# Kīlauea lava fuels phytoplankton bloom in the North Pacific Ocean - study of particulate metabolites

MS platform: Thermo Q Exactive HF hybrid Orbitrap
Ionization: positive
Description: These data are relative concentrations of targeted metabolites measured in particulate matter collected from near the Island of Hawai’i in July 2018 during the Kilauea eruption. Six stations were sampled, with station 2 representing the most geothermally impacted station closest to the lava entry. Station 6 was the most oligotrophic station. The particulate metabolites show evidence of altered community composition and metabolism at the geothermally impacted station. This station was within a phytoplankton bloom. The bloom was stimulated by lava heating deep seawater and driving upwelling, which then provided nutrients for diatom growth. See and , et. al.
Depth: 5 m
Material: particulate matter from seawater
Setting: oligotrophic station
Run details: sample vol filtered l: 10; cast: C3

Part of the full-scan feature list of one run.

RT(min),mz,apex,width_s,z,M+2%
7.73,102.0431,3.6e4,3,-,-
7.73,200.5863,4.0e4,4,-,-
7.73,179.1260,3.4e4,131,-,-
7.74,189.0651,3.5e4,16,-,-
7.75,190.0582,6.6e4,6,-,-
7.75,197.0201,5.4e4,7,-,-
7.75,183.9883,4.0e4,3,-,-
7.75,279.0304,3.8e4,5,-,-
7.75,320.0571,3.4e4,22,-,-
7.75,111.0206,5.3e5,9,-,-
7.75,180.0729,3.8e5,7,2,-
7.75,167.5484,1.3e5,6,-,-
7.75,274.0896,1.0e5,4,2,-
7.75,124.0445,6.8e4,5,-,-
7.75,181.0717,5.7e4,6,-,-
7.75,180.5437,4.0e4,11,-,-
7.75,354.0888,3.8e4,6,-,-
7.75,195.0503,3.4e4,4,-,-
7.76,196.0480,3.2e5,19,2,-
7.76,95.0496,3.0e5,3,-,-
7.76,189.0597,1.3e5,5,-,-
7.76,380.0952,8.5e4,6,-,-
7.76,141.9835,4.9e4,4,-,-
7.76,163.0013,3.3e4,32,-,-
7.76,110.5206,1.8e5,451,-,-
7.76,370.0665,1.7e5,6,-,-
7.76,209.0767,1.2e5,5,-,-
7.76,372.0634,6.3e4,6,-,-
7.76,111.5221,4.9e4,4,-,-
7.76,329.0398,3.4e4,11,-,-
7.77,262.0496,7.1e4,8,-,-
7.77,340.0720,3.8e4,7,-,-
7.78,156.9907,2.2e5,6,-,-
7.78,180.5747,5.2e4,2,-,-
7.78,209.5730,4.0e4,4,-,-
7.78,144.9946,3.8e4,2,-,-
7.79,198.0172,3.7e4,32,-,-
7.79,101.0602,3.4e4,45,-,-
7.80,124.0447,6.6e4,2,-,-
7.80,123.5475,4.2e4,56,-,-
